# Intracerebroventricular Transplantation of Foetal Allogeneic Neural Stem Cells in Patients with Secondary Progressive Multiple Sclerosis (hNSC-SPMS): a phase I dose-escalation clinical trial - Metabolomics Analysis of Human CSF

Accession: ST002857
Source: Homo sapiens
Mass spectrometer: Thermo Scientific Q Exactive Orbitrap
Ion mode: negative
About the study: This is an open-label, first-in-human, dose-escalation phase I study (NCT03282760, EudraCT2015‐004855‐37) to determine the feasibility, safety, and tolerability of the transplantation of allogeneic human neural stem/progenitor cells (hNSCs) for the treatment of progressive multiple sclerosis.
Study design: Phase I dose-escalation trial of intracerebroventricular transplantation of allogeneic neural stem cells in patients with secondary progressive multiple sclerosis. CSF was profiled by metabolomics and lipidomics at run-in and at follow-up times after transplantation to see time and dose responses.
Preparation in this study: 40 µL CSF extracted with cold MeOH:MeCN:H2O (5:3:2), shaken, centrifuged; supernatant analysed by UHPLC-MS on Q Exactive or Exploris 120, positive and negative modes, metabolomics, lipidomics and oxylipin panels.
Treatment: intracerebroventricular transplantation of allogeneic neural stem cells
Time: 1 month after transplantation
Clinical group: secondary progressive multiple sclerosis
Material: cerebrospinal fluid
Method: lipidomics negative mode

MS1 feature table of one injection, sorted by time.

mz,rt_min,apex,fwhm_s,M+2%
171.0658,3.42,8.8e3,4,-
142.0499,3.42,8.8e3,3,-
512.3615,3.42,8.7e3,6,-
145.0860,3.42,8.5e3,4,-
251.1403,3.42,8.4e3,3,-
237.0288,3.43,2.5e4,29,-
663.5690,3.43,1.5e4,3,-
321.0507,3.43,1.2e4,14,-
182.0929,3.43,1.1e4,33,-
201.0979,3.43,8.5e3,4,-
187.1334,3.43,8.5e3,6,-
818.5932,3.44,4.7e4,4,-
189.0068,3.44,3.7e4,29,-
360.0173,3.44,2.3e4,29,-
209.0929,3.44,1.3e4,54,-
224.9739,3.44,1.1e4,19,-
279.1719,3.44,9.9e3,10,-
200.1734,3.44,9.1e3,4,-
217.1192,3.44,8.5e3,2,-
141.0523,3.44,7.5e3,3,-
215.1288,3.44,7.3e3,3,-
551.0329,3.44,6.6e3,2,-
519.3912,3.44,5.8e4,19,-
330.9838,3.44,1.9e4,23,-
475.3834,3.44,1.5e4,11,-
471.3003,3.44,9.5e3,3,-
204.1238,3.44,8.5e3,3,-
243.0536,3.45,9.5e3,14,-
579.3575,3.45,9.3e3,4,-
227.0289,3.45,8.2e3,5,-
509.3621,3.46,6.0e4,16,-
381.3742,3.46,3.0e4,6,-
229.1443,3.46,1.1e4,24,-
220.0138,3.46,9.4e3,10,-
254.9976,3.47,1.3e4,21,-
271.9410,3.47,1.2e4,24,-
286.0030,3.47,7.8e3,7,-
164.9619,3.47,7.6e3,3,-
199.0583,3.47,7.6e3,4,-
288.1820,3.48,1.6e4,54,-
425.2767,3.48,1.0e4,10,-
393.9633,3.48,9.2e3,8,-
135.0553,3.48,9.0e3,12,-
258.9844,3.48,7.9e3,3,-
474.3882,3.49,6.8e4,21,-
188.9713,3.49,2.3e4,26,-
520.3940,3.49,2.2e4,20,-
162.9646,3.49,2.0e4,27,-
177.1026,3.49,1.6e4,34,-
212.9476,3.49,1.3e4,24,-
222.6789,3.49,1.3e4,5,-
127.0865,3.49,1.2e4,59,-
128.0341,3.49,8.3e3,3,-
162.0189,3.49,8.0e3,10,-
250.1451,3.49,7.7e3,6,-
593.3737,3.49,3.7e4,20,-
304.9790,3.49,1.5e4,22,-
364.9886,3.49,1.5e4,19,-
189.9838,3.50,2.2e4,25,-
394.9819,3.50,1.3e4,20,-
347.9740,3.50,1.1e4,11,-
647.1093,3.50,9.7e3,6,-
196.1086,3.50,9.6e3,2,-
473.2186,3.50,8.1e3,13,-
337.2366,3.51,2.0e4,43,-
395.3898,3.51,2.0e4,4,-
184.1338,3.51,7.0e3,3,-
211.9291,3.52,1.1e4,26,-
187.1082,3.52,9.3e3,12,-
597.1001,3.52,9.0e3,5,-
281.1875,3.52,6.8e3,4,-
143.0816,3.53,9.6e3,9,-
567.2972,3.53,9.3e3,6,-
413.2227,3.53,8.8e3,4,-
218.0427,3.53,1.3e4,36,-
551.0331,3.53,9.0e3,6,-
261.0295,3.53,8.0e3,7,-
190.8587,3.54,1.1e4,21,-
232.9979,3.54,8.0e3,5,-
224.0322,3.55,6.4e4,5,-
548.4252,3.55,1.6e4,17,-
273.9790,3.55,1.2e4,8,-
205.9974,3.55,1.1e4,19,-
275.0454,3.55,1.0e4,6,-
214.1892,3.55,8.9e3,6,-
455.1662,3.55,7.1e3,3,-
282.2524,3.55,9.1e3,3,-
425.0542,3.55,8.5e3,2,-
157.0610,3.56,2.6e4,80,-
241.1194,3.56,1.2e4,59,-
245.1509,3.56,9.6e3,4,-
205.9614,3.57,1.9e4,30,-
171.0768,3.57,1.3e4,71,-
247.0138,3.57,1.1e4,22,-
321.0508,3.57,1.1e4,13,-
231.0904,3.57,9.2e3,7,-
187.1334,3.57,7.9e3,9,-
245.8951,3.58,1.2e4,23,-
200.1734,3.58,9.7e3,21,-
596.1017,3.59,1.2e4,20,-
320.9549,3.59,1.1e4,20,-
134.0461,3.59,1.1e4,80,-
206.0932,3.59,1.1e4,51,-
204.1237,3.59,9.3e3,14,-
154.9328,3.60,9.6e3,11,-
205.0978,3.60,8.8e3,11,-
468.2895,3.60,7.4e3,6,-
160.0971,3.60,1.3e4,21,-
425.2767,3.60,8.9e3,13,-
449.0623,3.60,7.9e3,4,-
177.9811,3.61,9.8e3,5,-
261.0294,3.61,9.0e3,6,-
449.0983,3.61,8.9e3,4,-
194.0818,3.61,6.9e3,4,-
198.0767,3.62,1.3e4,67,-
210.9310,3.62,1.2e4,15,-
779.5178,3.62,1.0e4,3,-
187.1082,3.62,9.5e3,41,-
139.0502,3.62,8.6e3,5,-
309.1745,3.62,8.2e3,3,-
225.1858,3.63,8.9e3,6,-
196.1087,3.63,8.8e3,7,-
617.4831,3.63,5.7e4,14,-
275.0454,3.63,1.1e4,8,-
162.8416,3.63,8.9e3,4,-
191.8574,3.63,7.9e3,6,-
596.1221,3.65,7.1e3,4,-
174.0013,3.66,2.6e4,67,-
619.4838,3.66,1.0e4,6,-
454.1725,3.66,8.1e3,6,-
655.5529,3.67,2.5e4,5,-
605.4469,3.67,1.7e4,17,-
270.2525,3.67,1.2e4,56,-
214.1084,3.67,9.6e3,11,-
239.2016,3.67,9.1e3,15,-
292.2037,3.67,8.5e3,4,-
284.1621,3.67,8.0e3,7,-
182.1180,3.67,7.5e3,5,-
148.0507,3.67,7.1e3,3,-
224.0322,3.68,6.3e4,4,-
779.5727,3.68,1.0e4,6,-
131.0702,3.68,1.0e4,40,-
782.5476,3.69,1.7e4,12,-
253.0755,3.69,8.3e3,4,-
478.2171,3.70,8.3e3,4,-
701.5422,3.72,6.5e4,16,-
683.5839,3.72,2.5e4,4,-
215.1288,3.72,7.7e3,3,-
673.5636,3.72,1.3e4,15,-
757.5257,3.72,1.0e4,5,-
220.0138,3.72,1.0e4,7,-
729.6265,3.72,7.3e3,3,-
233.1546,3.73,1.3e4,36,-
272.1507,3.73,9.0e3,5,-
210.9311,3.73,8.4e3,5,-
642.5761,3.74,9.4e4,15,-
554.3466,3.74,7.1e3,3,-
755.5283,3.74,1.7e4,9,-
703.5436,3.74,1.4e4,16,-
128.0341,3.74,9.0e3,16,-
704.5989,3.75,3.3e4,12,-
747.5462,3.75,1.4e4,13,-
225.1858,3.75,1.1e4,5,-
169.0862,3.75,1.0e4,49,-
596.1023,3.75,8.0e3,4,-
643.5765,3.76,3.0e4,12,-
764.5355,3.76,1.0e4,10,-
142.0863,3.76,7.6e3,4,-
224.0322,3.77,5.9e4,40,-
737.5176,3.77,1.4e4,11,-
307.1949,3.77,9.0e3,11,-
262.1564,3.77,7.4e3,5,-
687.5796,3.77,9.8e4,18,26
704.5692,3.77,6.2e4,17,19
762.5638,3.77,5.0e4,15,-
243.1796,3.77,1.1e4,14,-
674.5679,3.77,1.0e4,7,-
142.0499,3.77,1.0e4,13,-
270.1464,3.77,9.1e3,11,-
215.0926,3.77,8.2e3,7,-
245.1509,3.77,7.0e3,4,-
395.0691,3.77,6.6e3,3,-
391.3061,3.78,1.4e4,5,-
845.6382,3.79,1.6e4,15,-
180.0772,3.79,8.1e3,4,-
238.9690,3.80,9.2e3,6,-
485.0039,3.80,8.9e3,6,-
199.0973,3.80,7.3e3,5,-
761.5616,3.80,7.6e4,15,-
596.1223,3.80,9.5e3,8,-
187.1334,3.80,8.8e3,7,-
490.2537,3.80,7.0e3,3,-
223.3754,3.81,1.5e4,2,-
357.1417,3.81,1.1e4,9,-
473.2189,3.81,8.0e3,4,-
135.0552,3.81,6.9e3,6,-
822.6508,3.82,1.3e4,18,-
266.1515,3.82,1.2e4,81,-
190.8587,3.82,7.3e3,4,-
846.6402,3.83,1.3e4,13,-
